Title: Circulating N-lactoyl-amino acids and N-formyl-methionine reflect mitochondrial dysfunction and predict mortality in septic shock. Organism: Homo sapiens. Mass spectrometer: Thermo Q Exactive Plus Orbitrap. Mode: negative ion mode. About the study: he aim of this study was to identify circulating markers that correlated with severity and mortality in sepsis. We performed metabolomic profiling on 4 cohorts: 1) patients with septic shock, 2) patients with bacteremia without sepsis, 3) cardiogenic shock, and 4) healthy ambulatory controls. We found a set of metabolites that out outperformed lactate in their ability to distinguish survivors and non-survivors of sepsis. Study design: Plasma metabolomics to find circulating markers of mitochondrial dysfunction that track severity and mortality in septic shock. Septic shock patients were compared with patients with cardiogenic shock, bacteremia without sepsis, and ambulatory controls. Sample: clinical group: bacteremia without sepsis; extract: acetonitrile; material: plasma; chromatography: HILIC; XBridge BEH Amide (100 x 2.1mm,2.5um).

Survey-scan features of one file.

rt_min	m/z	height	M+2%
6.72	305.099	1.9e5	-
6.72	189.088	1.7e5	-
6.72	203.068	1.5e5	-
6.72	157.123	1.5e5	-
6.73	505.040	7.1e5	-
6.73	681.049	5.9e5	-
6.73	369.060	5.5e5	-
6.73	168.006	4.5e5	-
6.73	663.062	4.5e5	-
6.73	73.232	4.3e5	-
6.73	169.977	3.9e5	-
6.73	311.019	2.9e5	-
6.73	426.997	2.7e5	-
6.73	174.041	1.1e5	-
6.75	427.008	2.4e5	-
6.75	116.072	1.3e5	-
6.75	105.047	7.0e4	-
6.77	348.105	1.8e5	-
6.79	83.025	7.8e5	-
6.79	205.035	2.7e5	-
6.79	636.085	1.6e5	-
6.79	135.027	1.3e5	-
6.79	237.007	1.0e5	-
6.79	146.025	9.9e4	-
6.79	145.062	9.0e4	-
6.79	112.937	8.7e4	-
6.79	315.050	5.3e4	-
6.79	607.133	5.1e4	-
6.79	149.009	3.3e4	-
6.81	99.007	7.5e5	-
6.81	87.009	4.8e5	-
6.81	209.030	1.4e5	-
6.81	117.016	9.4e4	-
6.81	392.011	5.2e4	-
6.81	181.045	5.1e4	-
6.81	152.047	4.8e4	-
6.81	242.985	4.6e4	-
6.81	223.082	3.0e4	-
6.83	191.012	4.5e5	-
6.83	307.078	2.8e5	-
6.83	665.085	1.9e5	-
6.83	191.107	1.9e5	-
6.83	219.014	1.7e5	-
6.83	703.032	1.5e5	-
6.83	215.010	1.4e5	-
6.83	331.079	9.5e4	-
6.83	627.138	9.1e4	-
6.83	141.023	7.3e4	-
6.83	743.050	5.7e4	-
6.83	606.159	5.6e4	-
6.83	120.057	4.1e4	-
6.83	122.035	3.5e4	-
6.83	77.015	3.4e4	-
6.83	130.998	2.5e4	-
6.85	73.030	6.3e5	-
6.85	129.019	5.2e5	-
6.85	78.959	5.0e5	-
6.85	85.030	3.6e5	-
6.85	305.063	2.1e5	-
6.85	100.986	1.7e5	-
6.85	143.021	1.1e5	-
6.85	145.014	8.7e4	-
6.85	256.236	3.9e4	-
6.85	637.089	3.0e4	-
6.85	103.022	2.6e4	-
6.87	92.035	6.7e5	-
6.87	294.993	4.4e5	-
6.87	389.061	3.5e5	-
6.87	272.071	1.7e5	-
6.87	250.987	8.1e4	-
6.87	372.970	6.7e4	-
6.87	401.069	5.3e4	-
6.87	227.087	5.2e4	-
6.87	116.983	4.4e4	-
6.87	407.090	4.0e4	-
6.87	763.060	3.7e4	-
6.87	995.124	3.6e4	-
6.87	565.020	3.0e4	-
6.87	189.588	2.4e4	-
6.89	449.152	7.7e5	-
6.89	91.030	2.6e5	-
6.89	293.997	1.4e5	-
6.89	261.073	7.0e4	-
6.89	224.072	6.9e4	-
6.89	130.974	6.6e4	-
6.89	337.040	6.1e4	-
6.89	280.043	3.5e4	-
6.89	130.041	3.1e4	-
6.89	521.057	2.7e4	-
6.89	519.039	2.7e4	-
6.89	215.993	2.3e4	-
6.91	147.030	4.1e5	-
6.91	191.008	1.9e5	-
6.91	74.025	9.3e4	-
6.91	191.051	7.4e4	-
6.91	368.985	3.2e4	-
6.91	84.009	2.9e4	-
6.91	116.025	2.9e4	-
6.91	130.023	2.9e4	-
6.91	111.005	2.9e4	-
6.91	658.068	2.8e4	-
6.91	83.014	2.5e4	-
6.91	192.467	2.5e4	-
6.91	88.012	2.3e4	-
6.91	296.990	2.2e4	-
6.93	335.047	3.8e5	-
6.93	351.021	6.7e4	-
6.93	141.012	5.0e4	-
6.93	741.078	4.8e4	-
6.93	801.010	3.8e4	-
6.93	341.109	3.2e4	-
6.93	530.031	3.2e4	-
6.93	295.993	3.1e4	-
6.93	779.027	2.9e4	-
6.93	822.991	2.6e4	-
6.95	433.014	2.8e5	-
6.95	357.029	1.7e5	-
6.95	687.068	7.6e4	-
6.95	503.162	5.8e4	-
6.95	563.183	5.3e4	-
6.95	247.057	4.7e4	-
6.97	196.976	1.2e5	-
6.97	88.041	1.0e5	-
6.97	221.067	7.2e4	-
6.97	166.015	6.7e4	-
6.97	373.003	5.4e4	-
6.97	191.058	4.4e4	-
6.97	143.035	4.3e4	-
6.97	449.189	3.6e4	-
6.97	538.015	2.9e4	-
6.97	149.055	2.3e4	-
6.99	116.928	1.9e5	-
6.99	448.989	1.7e5	-
6.99	190.931	1.1e5	-
6.99	470.970	7.7e4	-
6.99	709.049	4.4e4	-
6.99	98.036	3.6e4	-
6.99	649.120	3.6e4	-
6.99	464.962	2.5e4	-
7.01	78.959	7.0e5	-
7.01	73.030	5.4e5	-
7.01	87.009	4.4e5	-
7.01	190.933	1.3e5	-
7.01	455.007	6.6e4	-
7.01	515.018	6.4e4	-
7.01	731.031	3.9e4	-
7.01	123.902	3.3e4	-
7.01	530.994	3.3e4	-
7.01	465.991	3.1e4	-
7.01	291.028	2.7e4	-
7.01	331.079	2.4e4	-
7.03	342.000	6.4e5	-
7.03	191.109	1.4e5	-
7.03	411.043	1.3e5	-
7.03	143.916	1.1e5	-
7.03	439.033	5.9e4	-
7.03	473.008	5.8e4	-
7.03	190.991	5.4e4	-
7.03	307.152	4.8e4	-
7.03	238.093	4.4e4	-
7.03	240.007	2.6e4	-
7.03	568.948	2.4e4	-
7.03	574.957	2.3e4	-
7.03	348.007	2.3e4	-
7.05	569.054	5.9e4	-
7.05	163.025	5.7e4	-
7.05	253.032	5.2e4	-
7.05	300.004	4.2e4	-
7.05	313.172	4.2e4	-
7.05	597.054	2.4e4	-
7.07	94.981	4.0e5	-
7.07	115.004	8.5e4	-
7.07	80.012	4.3e4	-
7.07	276.973	4.3e4	-
7.07	413.033	3.0e4	-
7.07	166.062	2.7e4	-
7.09	260.999	4.5e5	7
7.09	120.012	3.9e5	-
7.09	300.991	1.2e5	-
7.09	151.984	9.6e4	-
7.09	358.976	8.3e4	-
7.09	336.994	6.7e4	-
7.09	380.958	6.1e4	-
7.09	240.016	5.3e4	-
7.09	425.005	2.5e4	-
7.09	117.997	2.3e4	-
7.09	613.019	2.2e4	-
7.11	103.040	5.6e5	-
7.11	320.062	4.2e5	-
7.11	302.052	1.5e5	-
7.11	134.018	4.4e4	-
7.11	74.007	4.4e4	-
7.11	118.942	4.2e4	-
7.11	144.976	4.1e4	-
7.11	590.931	2.6e4	-
7.11	478.935	2.4e4	-
7.11	567.939	2.2e4	-
7.13	296.038	1.2e5	-
7.13	492.953	2.6e4	-
7.13	286.917	2.6e4	-
